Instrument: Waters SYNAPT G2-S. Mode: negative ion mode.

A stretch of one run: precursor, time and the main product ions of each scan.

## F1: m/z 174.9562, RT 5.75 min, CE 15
# major (above 25% of base peak)
146.961, 129.977, 86.977, 65.997

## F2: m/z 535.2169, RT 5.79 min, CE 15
# major (above 25% of base peak)
535.216
# minor (below 25%)
497.108, 306.055, 207.139, 433.181, 219.031, 403.233, 113.018, 364.923, 205.968, 468.955, 327.147, 362.203, 303.120, 360.157, 383.177, 384.187, 195.906

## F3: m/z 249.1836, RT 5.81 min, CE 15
# major (above 25% of base peak)
168.867, 181.055, 200.979, 166.066, 113.108, 104.052, 185.116

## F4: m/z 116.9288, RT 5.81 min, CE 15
# major (above 25% of base peak)
99.927, 116.928, 82.982

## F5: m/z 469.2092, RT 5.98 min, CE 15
# major (above 25% of base peak)
469.209
# minor (below 25%)
80.965, 221.116, 403.145, 177.131, 277.145, 275.861, 422.167, 295.146, 211.161, 125.079, 232.141, 326.079, 222.124, 236.040, 278.040, 295.189, 345.153

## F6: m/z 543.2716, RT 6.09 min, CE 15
# major (above 25% of base peak)
475.163, 476.156, 299.125, 475.148, 163.076, 543.265, 164.081, 411.205, 264.099, 175.023
# minor (below 25%)
113.023, 328.229, 477.273, 278.061, 498.260, 215.068, 243.064, 477.171

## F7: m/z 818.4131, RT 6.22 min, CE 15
# major (above 25% of base peak)
789.260, 539.254, 531.233, 592.150, 512.146, 364.824, 614.147, 621.350, 193.037, 309.172, 698.134, 113.024, 342.958, 415.267, 432.168, 554.908, 621.992, 327.140

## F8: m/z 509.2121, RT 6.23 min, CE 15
# major (above 25% of base peak)
491.258, 85.029, 163.074, 335.183, 333.204, 335.229, 335.218, 126.948, 225.982, 97.027, 253.178, 182.204, 246.057, 245.189, 384.033, 396.080, 215.128, 183.105

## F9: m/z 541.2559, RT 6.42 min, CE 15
# major (above 25% of base peak)
541.259, 475.154, 475.162
# minor (below 25%)
409.114, 335.223, 320.103, 191.025, 339.858, 368.172, 200.947, 136.985, 474.265, 298.208, 407.281, 475.296, 477.138, 297.138, 334.214

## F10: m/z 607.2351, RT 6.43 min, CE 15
# major (above 25% of base peak)
539.243, 357.126, 297.167, 359.102, 227.036, 289.105, 563.245, 323.921, 434.252, 344.074, 346.098, 373.989, 284.849, 384.234, 517.114, 561.224, 212.946, 407.279

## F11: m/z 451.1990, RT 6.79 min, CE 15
# major (above 25% of base peak)
451.199
# minor (below 25%)
80.965, 371.147, 243.123, 293.135, 447.671, 241.110

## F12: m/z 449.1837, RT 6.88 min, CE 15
# major (above 25% of base peak)
449.182
# minor (below 25%)
80.965, 405.263, 331.174, 305.069, 116.929, 241.105, 332.176, 82.960, 415.097, 277.183, 215.122, 95.015, 330.854, 381.176, 381.264, 426.694, 301.179

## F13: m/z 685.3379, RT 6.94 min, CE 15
# major (above 25% of base peak)
685.331, 189.974, 411.203, 685.346, 467.258, 399.164, 463.197, 331.172, 172.865, 277.025, 629.374
# minor (below 25%)
516.781, 227.925, 639.230, 514.131, 621.311, 249.116, 643.660

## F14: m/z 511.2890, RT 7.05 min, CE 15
# major (above 25% of base peak)
511.290
# minor (below 25%)
393.265, 399.152, 461.694, 391.249, 435.278, 186.931, 139.079, 469.224, 493.241, 432.314, 365.246, 337.239, 382.184, 441.248, 221.073, 460.927, 479.270

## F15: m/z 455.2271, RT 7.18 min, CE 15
# major (above 25% of base peak)
455.233, 206.899, 413.220, 197.153, 389.182, 116.930, 399.179, 209.114, 302.186, 209.186, 439.268, 71.014, 137.024, 233.861, 279.140, 102.934, 228.892, 235.206

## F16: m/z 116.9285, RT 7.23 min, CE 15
# major (above 25% of base peak)
99.925, 56.743, 100.924
# minor (below 25%)
116.928

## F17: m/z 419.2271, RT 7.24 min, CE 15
# major (above 25% of base peak)
225.114, 293.032, 211.929, 90.983, 243.192, 225.121
# minor (below 25%)
359.018, 362.269, 209.076, 223.112, 243.199, 148.054, 171.142, 250.162, 254.244, 261.172, 124.007, 151.112

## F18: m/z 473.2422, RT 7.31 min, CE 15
# major (above 25% of base peak)
473.241, 299.209, 404.221, 415.119, 279.198, 416.249, 255.173, 406.770, 370.071, 380.709, 414.215, 414.274, 85.031, 113.025, 338.240, 175.804, 183.018, 404.235

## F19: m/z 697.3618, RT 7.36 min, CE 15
# major (above 25% of base peak)
697.370, 697.358, 503.263, 248.959, 145.050
# minor (below 25%)
229.144, 561.262, 225.191, 86.001, 396.152, 291.134, 500.978, 567.747, 520.251, 221.065, 163.058, 526.668, 322.139

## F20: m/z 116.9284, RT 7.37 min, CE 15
# major (above 25% of base peak)
99.926, 116.931
# minor (below 25%)
72.022, 116.926

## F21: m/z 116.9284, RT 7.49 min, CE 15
# major (above 25% of base peak)
99.926, 101.924, 116.927
# minor (below 25%)
100.926

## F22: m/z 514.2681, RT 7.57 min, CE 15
# major (above 25% of base peak)
433.313, 514.270, 432.310, 434.316
# minor (below 25%)
389.324, 388.318

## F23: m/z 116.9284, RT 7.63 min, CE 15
# major (above 25% of base peak)
99.927, 116.928, 101.923
# minor (below 25%)
100.065, 100.928

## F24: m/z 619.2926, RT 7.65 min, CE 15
# major (above 25% of base peak)
574.296, 551.304, 144.925, 333.083, 393.226, 528.813, 466.438, 484.263, 415.163, 573.254, 206.021, 334.837, 209.155, 220.864, 412.239, 419.308, 467.242, 196.020

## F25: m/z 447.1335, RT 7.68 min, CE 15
# major (above 25% of base peak)
447.133
# minor (below 25%)
431.101, 149.003, 231.790, 148.998, 236.175, 271.228, 378.275, 403.241, 403.290, 257.070, 308.204, 328.687, 174.956, 172.018, 381.235, 357.240, 85.028

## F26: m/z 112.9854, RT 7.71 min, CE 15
# major (above 25% of base peak)
99.927, 99.923, 100.150
# minor (below 25%)
100.077

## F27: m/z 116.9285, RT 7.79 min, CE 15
# major (above 25% of base peak)
99.926, 116.931
# minor (below 25%)
99.980, 74.644

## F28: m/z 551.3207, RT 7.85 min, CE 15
# major (above 25% of base peak)
190.860, 223.073, 300.811, 415.199, 551.318, 256.820, 328.798, 361.762, 203.939, 318.779, 191.921, 282.290, 196.019, 112.985, 475.034, 332.844, 371.161, 172.866

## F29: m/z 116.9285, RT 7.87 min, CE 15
# major (above 25% of base peak)
99.926, 116.928, 57.013, 102.123, 99.923
# minor (below 25%)
101.115, 100.094

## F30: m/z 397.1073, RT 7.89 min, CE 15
# major (above 25% of base peak)
397.108
# minor (below 25%)
202.083, 116.927, 312.758, 85.029, 370.117, 196.024, 151.148, 381.018, 113.027, 355.127, 313.116, 343.076, 309.072, 191.107, 282.181, 314.086, 371.115

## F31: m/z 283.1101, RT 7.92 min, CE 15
# major (above 25% of base peak)
283.108, 267.080
# minor (below 25%)
268.084, 251.044, 252.056, 253.068, 252.048, 141.951, 251.055, 221.185, 151.925, 267.734, 132.123, 199.849, 269.084, 123.993

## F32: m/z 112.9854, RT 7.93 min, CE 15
# major (above 25% of base peak)
99.926
# minor (below 25%)
64.831, 75.713

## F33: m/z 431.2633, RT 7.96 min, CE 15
# major (above 25% of base peak)
215.160, 166.067, 299.198, 204.249, 212.947, 130.052, 148.052, 339.248, 329.097, 395.247, 415.238, 113.027, 85.031, 302.999, 159.893, 183.850, 302.836, 343.138

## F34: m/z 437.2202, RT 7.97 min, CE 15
# major (above 25% of base peak)
437.220, 80.964, 437.226, 235.923, 150.917, 269.152
# minor (below 25%)
198.956, 247.166, 369.211, 225.873, 168.862, 393.169, 203.032, 259.100, 172.952, 226.874, 292.793, 373.221

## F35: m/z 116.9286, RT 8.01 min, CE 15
# major (above 25% of base peak)
116.928, 99.925, 81.042, 92.082

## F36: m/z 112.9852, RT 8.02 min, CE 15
# major (above 25% of base peak)
99.925
# minor (below 25%)
100.924, 52.540

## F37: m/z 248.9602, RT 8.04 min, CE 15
# major (above 25% of base peak)
113.989, 116.928, 99.925, 112.986

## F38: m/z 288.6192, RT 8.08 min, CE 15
# major (above 25% of base peak)
96.960, 124.007, 141.917, 227.885, 169.064, 168.824, 177.900, 216.854, 212.050, 223.870, 231.990, 127.956, 216.040, 271.012, 222.075
# minor (below 25%)
154.874, 175.079

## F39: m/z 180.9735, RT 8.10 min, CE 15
# major (above 25% of base peak)
161.892

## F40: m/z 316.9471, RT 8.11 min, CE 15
# major (above 25% of base peak)
188.048, 191.144, 283.173, 82.965, 130.968, 99.924, 116.927

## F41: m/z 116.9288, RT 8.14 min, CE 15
# major (above 25% of base peak)
99.928, 72.951, 116.930
# minor (below 25%)
92.097, 67.065

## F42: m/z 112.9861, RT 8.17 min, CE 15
# major (above 25% of base peak)
99.924
# minor (below 25%)
88.008, 86.114, 80.140

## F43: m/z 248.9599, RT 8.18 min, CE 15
# major (above 25% of base peak)
208.099, 180.008, 143.898, 209.047, 148.897
# minor (below 25%)
159.892

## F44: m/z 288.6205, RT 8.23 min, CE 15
# major (above 25% of base peak)
98.966, 199.847, 109.131, 226.874, 252.032, 96.960
# minor (below 25%)
106.981, 208.066, 116.929, 206.048

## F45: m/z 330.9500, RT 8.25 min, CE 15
# major (above 25% of base peak)
108.928, 199.039, 287.221, 177.986, 148.921, 104.929, 154.889, 263.131, 265.147, 240.794, 116.931, 290.139, 330.948

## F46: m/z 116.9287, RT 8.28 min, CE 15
# major (above 25% of base peak)
99.925, 116.929, 100.924, 67.895
# minor (below 25%)
100.928, 93.018, 61.973

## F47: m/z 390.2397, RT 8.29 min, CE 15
# major (above 25% of base peak)
390.239
# minor (below 25%)
248.105, 325.184, 369.362, 206.895, 221.046, 294.319, 183.011, 187.004, 297.039, 189.073, 306.174, 372.232, 175.012, 278.835, 305.168, 176.016, 338.027

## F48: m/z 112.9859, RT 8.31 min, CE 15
# major (above 25% of base peak)
99.926
# minor (below 25%)
100.020

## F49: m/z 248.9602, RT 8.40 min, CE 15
# major (above 25% of base peak)
159.895, 136.893, 205.163

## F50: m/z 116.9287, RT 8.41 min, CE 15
# major (above 25% of base peak)
116.928, 99.925, 107.955, 87.887
# minor (below 25%)
67.098, 94.865, 66.023, 114.083, 96.114, 100.926

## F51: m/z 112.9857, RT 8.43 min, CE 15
# major (above 25% of base peak)
99.928, 68.552, 69.340, 97.929, 100.879, 89.226

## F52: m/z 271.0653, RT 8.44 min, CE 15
# major (above 25% of base peak)
114.025, 203.864, 122.944, 116.926

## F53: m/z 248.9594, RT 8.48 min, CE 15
# major (above 25% of base peak)
112.988, 166.997

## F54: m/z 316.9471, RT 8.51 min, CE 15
# major (above 25% of base peak)
271.232, 270.832, 161.060, 116.929, 225.220, 226.880, 124.853, 94.901

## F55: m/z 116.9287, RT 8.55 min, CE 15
# major (above 25% of base peak)
99.926
# minor (below 25%)
116.928, 100.925, 77.967, 111.146, 54.980, 87.122, 88.915

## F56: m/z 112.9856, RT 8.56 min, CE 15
# major (above 25% of base peak)
99.927
# minor (below 25%)
65.727, 101.352

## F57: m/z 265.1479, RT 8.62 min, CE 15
# major (above 25% of base peak)
265.145, 96.960
# minor (below 25%)
163.111, 221.158, 175.053, 194.864

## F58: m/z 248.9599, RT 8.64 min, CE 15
# major (above 25% of base peak)
177.405, 180.016, 163.958, 208.181

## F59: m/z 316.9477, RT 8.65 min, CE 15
# major (above 25% of base peak)
233.149, 74.022, 215.834, 226.034, 86.960, 273.881, 199.853, 268.148, 275.097, 277.089, 139.000, 231.984

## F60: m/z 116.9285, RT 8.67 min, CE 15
# major (above 25% of base peak)
99.926, 84.098, 100.924
# minor (below 25%)
59.920, 75.877, 69.971, 116.929, 70.090

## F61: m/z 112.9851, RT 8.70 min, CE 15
# major (above 25% of base peak)
99.926
# minor (below 25%)
87.403

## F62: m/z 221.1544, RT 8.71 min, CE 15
# major (above 25% of base peak)
99.622

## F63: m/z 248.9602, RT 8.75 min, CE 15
# major (above 25% of base peak)
199.200, 152.186, 207.257, 57.994, 219.997, 240.897, 124.082, 202.172, 112.986, 174.041, 96.942, 146.836, 115.996, 151.871, 189.863
# minor (below 25%)
152.002, 127.101, 159.965

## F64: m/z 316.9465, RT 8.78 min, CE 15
# major (above 25% of base peak)
119.049, 98.955, 99.922, 137.023

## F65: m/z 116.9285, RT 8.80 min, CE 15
# major (above 25% of base peak)
99.926, 116.927
# minor (below 25%)
111.013, 72.073, 114.962, 100.924, 97.891, 66.098, 113.944

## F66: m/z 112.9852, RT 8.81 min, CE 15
# major (above 25% of base peak)
99.927

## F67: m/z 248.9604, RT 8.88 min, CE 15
# major (above 25% of base peak)
168.951, 118.941, 177.950, 148.863, 189.891, 141.006, 159.891, 205.970, 211.110, 73.021, 147.835, 184.953, 135.930, 151.808, 170.860, 175.011
# minor (below 25%)
149.061, 92.000

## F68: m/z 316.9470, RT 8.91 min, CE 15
# major (above 25% of base peak)
229.959, 116.929, 201.112, 209.190, 115.925

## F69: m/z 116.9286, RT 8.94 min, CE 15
# major (above 25% of base peak)
99.926, 116.928, 100.924, 63.032
# minor (below 25%)
99.903

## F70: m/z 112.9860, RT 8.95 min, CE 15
# major (above 25% of base peak)
99.925
# minor (below 25%)
89.937, 97.931

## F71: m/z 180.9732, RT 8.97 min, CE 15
# major (above 25% of base peak)
123.628, 164.869, 114.934, 143.898

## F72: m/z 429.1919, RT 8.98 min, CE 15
# major (above 25% of base peak)
159.893, 140.909, 287.980, 109.017, 269.786, 279.166, 116.928, 295.168, 349.146, 385.189, 92.932, 233.824, 181.885, 258.001, 125.981, 99.925, 244.169
# minor (below 25%)
138.912

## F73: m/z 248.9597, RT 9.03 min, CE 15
# major (above 25% of base peak)
234.112, 179.048, 139.041, 142.892, 112.987, 204.153

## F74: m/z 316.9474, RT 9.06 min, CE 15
# major (above 25% of base peak)
228.895, 112.986, 124.076, 116.930, 159.891, 315.109, 96.959, 186.942, 274.144, 314.244, 250.135, 269.149, 226.874
